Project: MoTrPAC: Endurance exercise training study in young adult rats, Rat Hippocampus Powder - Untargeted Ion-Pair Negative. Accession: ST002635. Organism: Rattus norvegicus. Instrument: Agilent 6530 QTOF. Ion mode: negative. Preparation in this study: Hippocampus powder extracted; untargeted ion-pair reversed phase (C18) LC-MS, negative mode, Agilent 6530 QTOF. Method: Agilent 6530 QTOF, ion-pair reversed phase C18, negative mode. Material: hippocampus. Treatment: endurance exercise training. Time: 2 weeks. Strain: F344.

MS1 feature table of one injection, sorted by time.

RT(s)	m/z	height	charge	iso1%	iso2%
158	299.005	1.2e3	-	-	-
159	381.009	1.3e3	-	-	-
159	545.011	1.2e3	-	-	-
159	720.969	1.2e3	-	-	-
159	374.994	1.2e3	-	-	-
160	558.962	1.4e3	-	-	-
162	416.979	1.0e3	-	-	-
163	516.956	1.3e3	-	-	-
164	562.984	1.1e3	-	-	-
185	398.980	1.1e3	-	-	-
190	498.983	1.3e3	-	-	-
190	504.999	1.1e3	-	-	-
191	656.941	1.1e3	-	-	-
194	939.999	1.2e3	-	-	-
194	714.955	1.1e3	-	-	-
195	598.957	1.2e3	-	-	-
196	516.955	1.4e3	-	-	-
196	234.976	1.1e3	-	-	-
197	216.854	3.1e3	1	25	-
203	102.976	1.3e3	-	-	-
210	529.924	1.3e3	-	-	-
215	436.108	1.6e3	-	-	-
215	700.044	1.1e3	1	44	-
215	718.017	1.0e3	1	61	-
217	337.062	1.9e3	-	-	-
219	315.081	2.6e3	-	-	-
219	267.073	1.6e3	-	-	-
219	243.976	1.5e3	-	-	-
219	617.098	1.1e3	-	-	-
220	415.130	1.9e3	-	-	-
220	247.971	1.5e3	-	-	-
220	478.100	1.2e3	-	-	-
221	516.047	1.1e3	-	-	-
222	349.018	1.7e3	-	-	-
222	98.025	1.3e3	-	-	-
222	181.976	1.3e3	-	-	-
224	128.035	4.7e3	1	10	-
224	165.960	1.5e3	-	-	-
224	293.099	1.5e3	-	-	-
224	97.932	1.1e3	-	-	-
226	133.924	1.2e3	-	-	-
226	535.154	1.2e3	-	-	-
226	1067.049	1.2e3	-	-	-
226	228.962	1.1e3	-	-	-
226	247.974	1.0e3	-	-	-
228	346.011	1.3e3	-	-	-
228	202.982	1.2e3	-	-	-
229	678.063	1.4e3	1	46	-
230	227.961	4.2e3	-	-	-
230	100.934	2.9e3	-	-	-
231	185.971	1.4e3	-	-	-
232	351.016	1.1e3	-	-	-
233	369.000	1.1e3	-	-	-
234	515.045	1.9e3	-	-	-
236	701.051	1.1e3	-	-	-
237	723.034	1.1e3	-	-	-
237	722.027	1.0e3	-	-	-
237	884.040	1.0e3	-	-	-
238	353.028	1.5e3	-	-	-
238	700.046	1.2e3	-	-	-
238	1115.998	1.2e3	-	-	-
238	740.001	1.0e3	1	47	-
238	540.035	1.0e3	-	-	-
241	1079.940	1.7e3	-	-	-
241	199.852	1.6e3	-	-	-
241	1051.948	1.4e3	1	36	-
242	118.925	1.3e3	-	-	-
245	1037.932	3.2e3	-	-	-
245	141.018	1.1e3	-	-	-
247	217.003	1.5e3	-	-	-
247	130.944	1.3e3	-	-	-
247	529.927	1.2e3	-	-	-
247	511.954	1.2e3	-	-	-
248	102.976	1.3e3	-	-	-
248	1038.934	1.2e3	-	-	-
250	216.855	1.5e3	-	-	-
252	586.104	1.0e3	-	-	-
253	741.123	1.2e3	-	-	-
255	698.212	1.9e3	-	-	-
255	415.122	1.5e3	-	-	-
255	601.070	1.0e3	-	-	-
256	621.999	2.0e3	-	-	-
256	320.987	1.9e3	-	-	-
256	317.982	1.1e3	-	-	-
256	309.032	1.1e3	-	-	-
257	1053.031	1.2e3	-	-	-
257	88.040	1.0e3	-	-	-
258	100.934	4.7e3	-	-	-
258	133.924	1.5e3	-	-	-
259	436.052	4.4e3	-	-	-
259	125.966	3.5e3	-	-	-
259	639.973	1.1e3	-	-	-
260	318.987	1.5e3	-	-	-
260	113.927	1.2e3	-	-	-
260	101.934	9.9e2	-	-	-
261	317.980	1.3e3	-	-	-
261	473.001	1.1e3	-	-	-
262	232.957	1.5e3	-	-	-
264	442.069	1.2e3	-	-	-
264	303.015	1.1e3	-	-	-
269	1037.931	2.8e3	1	35	-
269	498.173	2.5e3	1	36	-
271	365.136	1.9e3	-	-	-
275	365.918	1.0e3	-	-	-
276	216.855	1.4e3	-	-	-
277	234.976	1.0e3	-	-	-
279	1079.941	2.0e3	-	-	-
279	422.036	1.2e3	-	-	-
280	580.025	1.1e3	-	-	-
280	498.022	9.9e2	-	-	-
281	442.082	1.8e3	-	-	-
281	199.851	1.6e3	-	-	-
281	351.133	1.3e3	-	-	-
281	527.095	1.1e3	-	-	-
281	443.090	1.0e3	-	-	-
282	201.958	1.5e3	-	-	-
282	427.118	1.3e3	-	-	-
282	509.122	1.3e3	-	-	-
282	322.061	1.1e3	-	-	-
282	504.040	1.1e3	-	-	-
282	470.976	1.1e3	-	-	-
282	164.073	1.1e3	-	-	-
282	1122.956	1.0e3	-	-	-
282	552.978	1.0e3	-	-	-
283	486.066	1.1e3	-	-	-
284	117.929	1.2e3	-	-	-
285	102.976	2.9e3	-	-	-
285	118.925	2.1e3	-	-	-
286	141.017	1.4e3	-	-	-
289	130.945	2.7e3	-	-	-
289	627.017	1.7e3	-	-	-
291	652.179	1.8e3	1	34	-
291	556.967	1.0e3	-	-	-
294	620.138	1.2e3	-	-	-
295	569.104	4.3e3	1	27	-
295	975.207	4.2e3	1	42	17
295	383.115	1.2e3	-	-	-
295	1013.156	1.1e3	-	-	-
296	645.090	3.1e3	1	30	-
296	660.054	1.9e3	1	33	-
296	997.189	1.8e3	1	64	-
296	603.041	1.8e3	1	41	-
296	601.041	1.4e3	-	-	-
296	585.071	1.2e3	-	-	-
296	494.935	1.0e3	-	-	-
297	634.153	1.1e3	-	-	-
300	657.947	1.2e3	-	-	-
307	132.924	1.1e3	-	-	-
310	574.943	1.2e3	-	-	-
311	447.921	1.2e3	-	-	-
313	543.018	1.8e3	-	-	-
313	557.987	1.6e3	-	-	-
313	134.895	1.6e3	-	-	-
313	216.854	1.2e3	-	-	-
313	425.079	1.0e3	-	-	-
314	543.021	1.8e3	-	-	-
314	529.925	1.4e3	-	-	-
314	545.980	1.0e3	-	-	-
315	913.094	1.7e3	-	-	-
316	467.035	1.9e3	-	-	-
316	549.038	1.3e3	-	-	-
316	625.024	1.1e3	-	-	-
317	544.980	2.4e3	-	-	-
317	558.991	1.4e3	-	-	-
317	579.966	1.1e3	-	-	-
317	593.952	1.0e3	-	-	-
318	217.003	1.7e3	-	-	-
318	429.949	1.2e3	-	-	-
322	1051.947	1.4e3	-	-	-
323	333.060	3.4e3	-	-	-
323	779.119	1.7e3	-	-	-
328	135.031	1.3e3	-	-	-
329	241.012	1.5e3	-	-	-
330	433.039	1.6e3	-	-	-
332	595.936	2.1e3	-	-	-
332	695.965	1.3e3	-	-	-
333	435.958	4.1e3	1	28	-
333	569.064	2.5e3	-	-	-
333	517.976	2.3e3	-	-	-
333	469.036	2.2e3	-	-	-
333	696.970	1.6e3	1	39	-
333	449.973	1.6e3	-	-	-
333	600.998	1.1e3	-	-	-
333	384.973	1.0e3	-	-	-
334	465.065	4.3e3	-	-	-
334	347.026	3.0e3	-	-	-
334	417.947	2.2e3	1	20	-
334	599.996	1.5e3	-	-	-
334	843.110	1.2e3	-	-	-
335	499.966	3.1e3	-	-	-
335	89.025	1.8e3	-	-	-
335	254.990	1.0e3	-	-	-
336	142.999	3.0e3	-	-	-
336	189.004	2.5e3	-	-	-
336	628.884	2.1e3	1	38	-
336	730.924	1.7e3	-	-	-
336	471.053	1.4e3	-	-	-
336	447.015	1.4e3	-	-	-
337	1094.011	3.6e3	-	-	-
337	630.897	2.2e3	1	31	-
337	304.078	1.4e3	-	-	-
337	365.037	1.3e3	-	-	-
337	500.982	1.1e3	-	-	-
338	961.994	4.7e3	-	-	-
338	596.943	3.4e3	1	31	-
338	1110.005	2.5e3	-	-	-
338	401.953	2.1e3	-	-	-
338	966.001	1.8e3	-	-	-
338	238.996	1.4e3	-	-	-
338	419.963	1.2e3	-	-	-
338	444.091	1.2e3	-	-	-
338	575.970	1.2e3	-	-	-
338	1038.894	1.0e3	-	-	-
339	632.911	3.7e3	1	21	-
339	808.943	2.9e3	1	38	-
339	399.938	1.1e3	-	-	-
340	403.968	1.7e3	-	-	-
340	828.913	1.5e3	-	-	-
341	129.019	3.0e3	-	-	-
341	351.057	2.6e3	1	24	-
341	565.035	1.8e3	1	39	-
342	87.009	4.4e3	-	-	-
342	511.028	4.3e3	-	-	-
342	830.927	2.4e3	1	41	-
342	373.039	2.0e3	-	-	-
342	115.004	1.8e3	-	-	-
342	99.009	1.6e3	-	-	-
342	895.984	1.5e3	-	-	-
342	721.965	1.4e3	1	51	-
342	815.041	1.3e3	-	-	-
342	739.970	1.0e3	-	-	-
343	112.988	2.2e3	-	-	-
343	723.975	2.1e3	1	50	-
343	738.203	2.0e3	1	47	-
343	57.035	1.5e3	-	-	-
343	897.994	1.4e3	1	53	-
343	1028.940	1.2e3	-	-	-
344	380.030	4.7e3	1	18	-
344	645.122	1.7e3	-	-	-
344	796.974	1.5e3	-	-	-
344	699.039	1.2e3	-	-	-
344	1109.307	1.1e3	1	82	-
345	647.137	3.0e3	1	32	-
345	422.927	2.3e3	1	25	-
345	630.897	1.1e3	-	-	-
346	512.031	1.5e3	-	-	-
346	516.007	1.3e3	-	-	-
348	462.035	1.6e3	-	-	-
348	628.883	1.2e3	-	-	-
350	385.061	1.2e3	-	-	-
351	196.029	1.1e3	-	-	-
352	209.030	4.6e3	-	-	-
352	147.030	3.3e3	-	-	-
352	367.051	1.2e3	-	-	-
353	671.122	2.9e3	-	-	-
353	522.107	2.1e3	-	-	-
353	535.026	2.0e3	1	32	-
353	59.014	1.9e3	-	-	-
353	966.000	1.6e3	-	-	-
353	484.130	1.5e3	-	-	-
353	863.149	1.3e3	-	-	-
353	505.131	1.2e3	-	-	-
354	102.976	4.7e3	-	-	-
354	518.136	4.7e3	-	-	-
354	1135.334	2.1e3	1	52	-
354	738.163	1.9e3	-	-	-
355	429.058	3.4e3	1	23	-
356	624.011	2.7e3	1	59	-
356	800.003	2.1e3	-	-	-
356	1112.020	1.3e3	-	-	-
356	702.027	1.1e3	-	-	-
357	541.790	3.6e3	-	-	-
357	504.051	3.6e3	-	-	-
357	443.813	3.0e3	-	-	-
357	1017.971	2.4e3	1	29	-
357	778.020	1.8e3	-	-	-
357	602.028	1.7e3	-	-	-
357	343.018	1.5e3	-	-	-
357	790.654	1.3e3	-	-	-
358	684.832	3.5e3	-	-	-
358	888.630	3.3e3	-	-	-
358	737.742	2.5e3	-	-	-
358	512.835	2.2e3	-	-	-
358	414.858	2.1e3	-	-	-
358	196.951	1.4e3	-	-	-
358	610.812	1.2e3	-	-	-
358	986.607	1.2e3	-	-	-
359	510.859	2.4e3	-	-	-
359	608.834	1.8e3	-	-	-
359	294.926	1.1e3	-	-	-
360	618.162	3.9e3	-	-	-
360	716.138	3.4e3	-	-	-
360	314.905	3.3e3	-	-	-
360	388.065	1.9e3	-	-	-
360	216.928	1.5e3	-	-	-
360	706.813	1.1e3	-	-	-
360	934.074	1.0e3	-	-	-
361	428.848	1.7e3	-	-	-
362	526.824	4.8e3	-	-	-
362	728.794	2.1e3	-	-	-
362	611.145	1.4e3	-	-	-
363	956.976	4.4e3	-	-	-
363	532.841	4.3e3	-	-	-
363	842.737	3.6e3	-	-	-
364	630.818	4.3e3	-	-	-
364	646.784	3.0e3	-	-	-
364	962.695	2.2e3	-	-	-
364	434.864	1.7e3	-	-	-
364	956.675	1.2e3	-	-	-
364	858.702	1.1e3	-	-	-
364	848.752	1.1e3	-	-	-
365	750.778	2.2e3	-	-	-
366	864.718	2.1e3	-	-	-
366	652.799	1.8e3	-	-	-
366	553.138	1.3e3	-	-	-
367	766.742	1.3e3	-	-	-
367	548.809	1.1e3	-	-	-
369	124.992	1.7e3	-	-	-
371	912.828	1.1e3	-	-	-
372	596.917	2.0e3	-	-	-
372	574.935	1.9e3	-	-	-
372	688.877	1.2e3	-	-	-
373	476.959	2.7e3	-	-	-
373	694.895	2.7e3	-	-	-
373	736.989	2.1e3	-	-	-
373	976.904	1.8e3	-	-	-
373	814.853	1.5e3	-	-	-
373	808.835	1.3e3	-	-	-
373	378.981	1.1e3	-	-	-
374	856.946	3.1e3	1	20	-
374	758.969	2.6e3	-	-	-
374	850.932	1.8e3	-	-	-
374	135.895	1.6e3	-	-	-
374	970.889	1.3e3	-	-	-
374	356.999	1.2e3	-	-	-
374	716.876	1.2e3	-	-	-
374	155.866	1.1e3	-	-	-
374	456.011	1.1e3	-	-	-
374	710.860	9.9e2	-	-	-
375	779.082	1.4e3	-	-	-
375	872.912	1.2e3	-	-	-
375	1181.050	1.1e3	-	-	-
375	1138.960	1.0e3	-	-	-
376	153.869	1.4e3	-	-	-
376	878.931	1.3e3	1	39	-
377	541.034	4.6e3	-	-	-
377	921.022	2.9e3	-	-	-
377	899.040	1.8e3	1	31	-
377	660.992	1.7e3	-	-	-
377	823.046	1.1e3	-	-	-
377	915.004	1.1e3	-	-	-
378	1061.092	3.0e3	1	30	19
378	1083.076	1.8e3	1	34	-
379	752.954	1.1e3	-	-	-
380	358.947	1.6e3	-	-	-
380	1012.984	1.4e3	1	35	-
380	1034.974	1.0e3	-	-	-
381	1018.999	2.2e3	-	-	-
381	640.015	1.1e3	1	40	-
381	1040.982	1.1e3	-	-	-
382	521.059	1.1e3	-	-	-
384	243.968	2.3e3	1	19	-
390	1012.033	1.0e3	-	-	-
392	328.936	1.1e3	-	-	-
392	531.062	1.1e3	-	-	-
393	406.317	1.7e3	-	-	-
394	579.074	2.5e3	-	-	-
394	419.048	2.1e3	-	-	-
394	801.064	1.7e3	1	27	-
394	426.994	1.3e3	-	-	-
394	229.011	1.3e3	-	-	-
394	771.053	1.1e3	-	-	-
394	861.083	1.1e3	-	-	-
395	89.025	4.6e3	-	-	-
395	549.063	3.4e3	1	29	-
395	489.043	3.1e3	-	-	-
395	525.073	2.2e3	-	-	-
395	541.036	2.2e3	-	-	-
395	358.947	2.1e3	-	-	-
395	483.049	1.8e3	-	-	-
395	511.024	1.1e3	-	-	-
395	639.010	1.1e3	-	-	-
395	823.046	1.0e3	-	-	-
395	346.989	1.0e3	-	-	-
396	543.099	2.0e3	-	-	-
396	135.030	1.5e3	-	-	-
396	283.067	1.3e3	-	-	-
396	571.043	1.3e3	-	-	-
396	201.038	1.2e3	-	-	-
396	921.017	1.1e3	-	-	-
396	265.043	1.0e3	-	-	-
396	669.018	1.0e3	-	-	-
396	774.935	1.0e3	-	-	-
396	831.075	1.0e3	-	-	-
397	371.035	1.5e3	-	-	-
397	116.929	1.4e3	-	-	-
397	505.028	1.0e3	-	-	-
398	203.082	1.5e3	-	-	-
398	485.095	1.0e3	-	-	-
398	319.043	9.9e2	-	-	-
